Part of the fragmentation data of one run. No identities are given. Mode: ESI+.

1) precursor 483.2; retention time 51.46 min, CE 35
strong (>30%): 321.3 439.3 464.5 465.3
medium (5-30%): 173.1 195.2 217.2 229.1 237.0 241.3 303.2 304.1 311.2 332.1 335.2 339.2 341.2 351.4 353.3 365.8 369.1 381.2 397.7 407.5 411.2 415.0 422.8 425.3 429.0 442.1 447.2 455.0 458.8 462.0 466.1 483.0

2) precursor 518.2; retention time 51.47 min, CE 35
strong (>30%): 448.2 466.0 475.3 484.0
medium (5-30%): 163.8 195.0 205.0 206.0 211.1 262.1 281.2 289.1 290.1 292.0 304.0 306.9 308.2 321.0 321.9 335.3 339.4 357.2 364.2 381.6 388.2 398.4 417.1 430.1 432.9 459.3 473.3 481.3 483.1 485.5 501.3 508.5

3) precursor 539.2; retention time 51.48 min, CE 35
strong (>30%): 289.2 377.3 438.1 478.2 479.4 480.3 496.2 522.2 523.3
medium (5-30%): 256.3 257.3 276.2 296.3 297.3 335.3 345.2 346.0 396.1 415.5 433.2 436.2 437.2 441.7 450.4 452.9 454.1 476.3 481.4 482.3 492.3 494.8 495.6 497.1 503.3 505.4 521.0

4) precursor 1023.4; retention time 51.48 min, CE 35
strong (>30%): 491.8 510.2 587.3 678.4 778.1 783.1 876.8 890.0 892.3 913.5 917.5 979.0 1023.1
medium (5-30%): 555.1 570.1 798.4 855.4 861.9 867.0 930.5 976.9 1004.3

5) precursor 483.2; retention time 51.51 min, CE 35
strong (>30%): 439.3 465.3
medium (5-30%): 145.0 153.0 195.1 227.2 235.3 246.9 248.7 283.5 293.2 303.2 317.0 320.7 337.2 339.3 351.0 363.4 365.2 369.2 379.4 386.2 392.7 393.4 395.8 407.3 411.4 423.0 425.3 438.5 441.0 447.1 453.4 462.9 464.3
weak (<5%): 319.1

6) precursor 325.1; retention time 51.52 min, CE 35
strong (>30%): 221.0 268.1
medium (5-30%): 175.1 203.0 269.3
weak (<5%): 157.0 212.2 288.7 307.2

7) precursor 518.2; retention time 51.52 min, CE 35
strong (>30%): 289.0 448.1 465.9 475.3 483.9
medium (5-30%): 163.0 166.1 195.0 197.1 213.1 250.3 251.2 261.1 262.0 271.1 284.9 286.1 304.2 307.3 308.1 322.2 342.4 357.3 363.0 364.0 421.3 425.2 430.0 446.9 454.2 459.4 476.4 483.1 500.2 501.4 509.7

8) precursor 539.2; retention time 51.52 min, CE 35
strong (>30%): 377.4 478.2 479.2 480.2 495.4 496.3 521.3 522.3
medium (5-30%): 168.2 255.2 261.1 265.1 289.2 333.6 334.9 336.2 338.1 345.2 346.1 360.5 372.4 396.1 399.0 401.3 409.9 410.9 426.6 437.3 438.0 450.3 451.3 453.3 477.2 493.6 494.2 513.6

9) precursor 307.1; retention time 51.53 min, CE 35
strong (>30%): 205.1 289.0
medium (5-30%): 108.9 126.9 144.8 162.9 181.0 187.0 247.1 261.1 263.1 266.0 270.9 279.2
weak (<5%): 137.8 179.9 204.4 216.9 219.2 221.0 229.3 231.1 233.1 234.9 243.3 245.1 253.0 260.3 265.2 276.2 297.8

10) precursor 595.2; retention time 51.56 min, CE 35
strong (>30%): 287.1 415.1 433.0 449.0
medium (5-30%): 281.1 329.0 353.3 397.2 431.2 473.1 541.2 559.1 576.4 577.2
weak (<5%): 194.9 311.1 395.0 413.2 443.3 457.2 475.0

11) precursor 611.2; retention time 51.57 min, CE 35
strong (>30%): 303.2 447.2 448.8 465.2 489.3 575.1 593.5
medium (5-30%): 229.1 311.1 330.2 331.2 336.1 345.2 355.3 361.3 363.4 369.1 411.3 413.1 431.0 451.0 464.2 473.1 507.2 513.1 517.5 523.3 525.5 539.2 553.3 557.1 559.0 567.5 592.8 594.5
weak (<5%): 582.5

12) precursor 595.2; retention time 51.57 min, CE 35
strong (>30%): 434.1 449.9
medium (5-30%): 287.2 288.3 397.7 398.4 415.6 416.3 431.5 432.1 433.2 448.9 457.5 458.4 474.2 536.2 542.3 549.9 552.3 560.0 577.5 578.3
weak (<5%): 290.2 330.1 335.4 347.4 348.3 386.7 396.0 443.5 464.1 492.1 510.2 532.1 561.8 587.1

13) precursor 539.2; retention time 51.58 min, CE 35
strong (>30%): 329.1 377.4 479.3 481.5 494.7 495.8 521.4 522.4
medium (5-30%): 224.9 265.1 279.3 291.2 292.2 322.3 334.7 335.3 345.4 360.7 361.5 374.1 402.2 427.2 437.1 438.1 439.5 464.6 465.3 467.5 476.7 478.3 480.0 485.4 493.1 504.2 523.2 531.3

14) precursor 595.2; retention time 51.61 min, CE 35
strong (>30%): 287.2 415.1 433.1 449.0
medium (5-30%): 329.1 353.1 397.1 431.1 541.1 559.1 577.1
weak (<5%): 195.0 281.2 457.0 473.1 475.2

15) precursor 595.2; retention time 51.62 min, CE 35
strong (>30%): 288.2 432.3 433.5 434.2 450.0 578.0
medium (5-30%): 266.3 287.2 329.2 330.3 353.1 354.3 380.3 384.2 397.4 398.3 416.1 431.3 449.1 473.4 474.2 475.3 476.3 491.8 510.1 524.1 535.4 541.7 543.9 549.5 552.4 560.3 578.9
weak (<5%): 196.2 312.2 352.1

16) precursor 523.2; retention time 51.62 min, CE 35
strong (>30%): 329.1 461.2 463.3
medium (5-30%): 267.1 379.2 421.3 462.4 505.3
weak (<5%): 185.0 311.1 464.3 492.1

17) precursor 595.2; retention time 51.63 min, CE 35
strong (>30%): 433.1 434.0 435.1 449.9 451.0 543.2 553.4 561.1 579.3
medium (5-30%): 282.1 288.1 289.2 331.1 370.9 397.3 399.3 405.3 414.5 415.3 416.0 421.5 459.0 461.3 475.2 477.3 491.4 501.3 506.5 509.3 525.1 551.6 554.7 559.8 566.5 578.5 581.2

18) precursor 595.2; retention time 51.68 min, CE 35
strong (>30%): 287.1 415.1 433.1 449.1
medium (5-30%): 329.1 353.2 397.1 431.2 473.1 541.1 559.2 577.2
weak (<5%): 195.1 281.1 457.1 474.9

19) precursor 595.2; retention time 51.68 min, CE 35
strong (>30%): 287.2 288.2 416.0 432.2 433.1 434.2 450.0
medium (5-30%): 330.2 353.2 354.2 397.1 398.2 415.0 431.1 449.1 457.8 473.1 474.1 482.2 512.1 542.2 559.1 560.2 577.5 578.1
weak (<5%): 281.1 282.2 312.2 329.3 396.2 413.0 447.5 455.2 476.0 541.1 552.2

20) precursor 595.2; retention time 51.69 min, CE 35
strong (>30%): 433.1 434.1 435.1 451.0 561.0
medium (5-30%): 287.1 288.1 289.1 329.2 330.2 397.3 398.4 399.1 415.1 416.3 417.2 432.0 449.1 450.0 457.3 465.5 474.1 475.2 499.2 543.1 551.2 553.3 579.1 582.3
weak (<5%): 282.4 331.0 354.3 414.0 431.2 476.0 578.4

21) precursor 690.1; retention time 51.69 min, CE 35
strong (>30%): 649.1
medium (5-30%): 600.1 644.1 648.0 666.5
weak (<5%): 572.2 629.5 661.6 665.7

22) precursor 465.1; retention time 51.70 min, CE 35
strong (>30%): 421.2
medium (5-30%): 379.2
weak (<5%): 217.0 271.0 403.3

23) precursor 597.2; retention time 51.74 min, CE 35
strong (>30%): 433.1 434.2 435.1 451.0 561.1 579.3
medium (5-30%): 283.1 287.1 288.3 289.2 330.1 331.1 395.1 398.2 399.3 415.4 416.4 417.2 431.2 432.1 450.1 459.3 462.2 465.0 475.0 476.1 477.2 543.3 553.3 555.2 581.0 582.3 597.4
weak (<5%): 414.7 466.0 479.1

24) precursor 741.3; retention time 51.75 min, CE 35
strong (>30%): 433.3 457.2 475.0 525.1 540.9 543.0 561.1 705.0 722.5 723.2
medium (5-30%): 316.1 353.3 371.2 379.4 397.1 421.1 427.1 439.2 455.2 456.3 463.3 473.2 481.2 513.8 515.3 517.1 559.2 577.1 579.1 595.0 601.1 619.4 621.1 636.8 643.1 687.1

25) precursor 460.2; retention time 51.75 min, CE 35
strong (>30%): 195.0
medium (5-30%): 162.9 248.1 285.2 303.1 407.0
weak (<5%): 154.0 211.9 219.1 230.0 241.0 261.1 266.2 321.2 389.1 425.2

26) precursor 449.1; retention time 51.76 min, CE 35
strong (>30%): 287.1
weak (<5%): 431.1

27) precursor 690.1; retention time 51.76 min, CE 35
strong (>30%): 649.2
medium (5-30%): 600.2 644.1 648.2 666.2
weak (<5%): 629.4 661.7

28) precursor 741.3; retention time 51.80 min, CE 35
strong (>30%): 433.1 457.0 474.9 525.2 541.2 543.0 561.1 579.0 704.9 723.0
medium (5-30%): 245.1 371.1 391.5 397.2 415.2 427.2 439.0 455.1 473.2 481.1 507.1 558.9 577.1 595.1 601.2 603.0 619.0 621.1 636.9 643.5 669.1 687.2 720.4
weak (<5%): 489.2 635.0 686.5

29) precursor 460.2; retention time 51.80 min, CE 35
strong (>30%): 195.1
medium (5-30%): 163.0 266.0 303.1 389.1 407.0
weak (<5%): 154.0 219.2 248.1 261.1 285.1 424.9

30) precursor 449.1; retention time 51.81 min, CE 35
strong (>30%): 287.1
medium (5-30%): 431.1

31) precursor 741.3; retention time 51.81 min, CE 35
strong (>30%): 457.1 473.3 475.1 525.1 543.1 559.2 561.1 579.1 595.3 705.5 723.2 724.1
medium (5-30%): 398.1 421.3 427.4 433.1 434.2 439.3 481.2 507.1 511.0 526.1 540.9 541.8 544.4 562.0 567.5 577.1 596.0 602.4 620.7 646.2 686.3 698.4 704.7 706.4

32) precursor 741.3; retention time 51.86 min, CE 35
strong (>30%): 433.1 457.1 475.0 525.1 543.0 561.1 579.0 705.1 723.1
medium (5-30%): 263.0 353.3 397.2 415.1 421.0 431.0 439.2 455.0 473.2 481.1 515.6 520.3 541.1 559.3 577.1 585.2 589.3 595.1 603.1 607.1 619.2 620.9 633.6 637.1 668.9 687.1 722.4

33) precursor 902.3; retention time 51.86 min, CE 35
strong (>30%): 305.1 351.3 476.5 496.4 503.7 607.5 717.9 755.6 884.4
medium (5-30%): 337.9 366.0 606.1 636.2 667.5 699.7 812.9

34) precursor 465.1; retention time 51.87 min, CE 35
strong (>30%): 421.2
medium (5-30%): 379.2
weak (<5%): 217.0 271.0 403.3

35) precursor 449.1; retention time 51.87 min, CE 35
strong (>30%): 287.1
medium (5-30%): 431.1

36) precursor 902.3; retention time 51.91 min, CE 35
strong (>30%): 420.5 554.2 579.5 591.5 607.5 662.3 679.7 686.4 720.4 733.7 755.3 815.9 865.3 883.9 888.1
medium (5-30%): 308.3 427.8 460.6 592.4 665.9 749.1 801.0 811.6 812.6 853.0 870.5

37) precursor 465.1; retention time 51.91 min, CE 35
strong (>30%): 421.2
medium (5-30%): 379.2
weak (<5%): 217.1 227.1 403.3

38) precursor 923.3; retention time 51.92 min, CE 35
strong (>30%): 285.2 437.1 481.1 631.0 640.9 656.3 759.2 760.0 769.6 784.9 810.6 834.9 879.3 894.2 904.9
medium (5-30%): 329.3 354.3 427.1 429.2 503.4 523.2 581.1 598.4 599.1 600.2 610.4 633.1 634.5 743.2 761.3 780.3 789.5 886.9 923.1

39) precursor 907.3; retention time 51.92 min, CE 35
strong (>30%): 497.1 542.4 599.0 631.4 814.2 859.9
medium (5-30%): 420.8 446.2 465.1 500.4 666.4 778.5 791.5 805.4 844.3 845.0 863.0 870.9 889.5

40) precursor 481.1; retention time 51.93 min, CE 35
strong (>30%): 437.1
weak (<5%): 395.1

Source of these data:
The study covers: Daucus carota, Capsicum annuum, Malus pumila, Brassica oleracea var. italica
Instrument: LTQ-FT (Thermo Fisher Scientific)
Sample: organism: Citrus unshiu; isolate: KDRI2022_SE62_KP010; tissue: peeled fruit
Title: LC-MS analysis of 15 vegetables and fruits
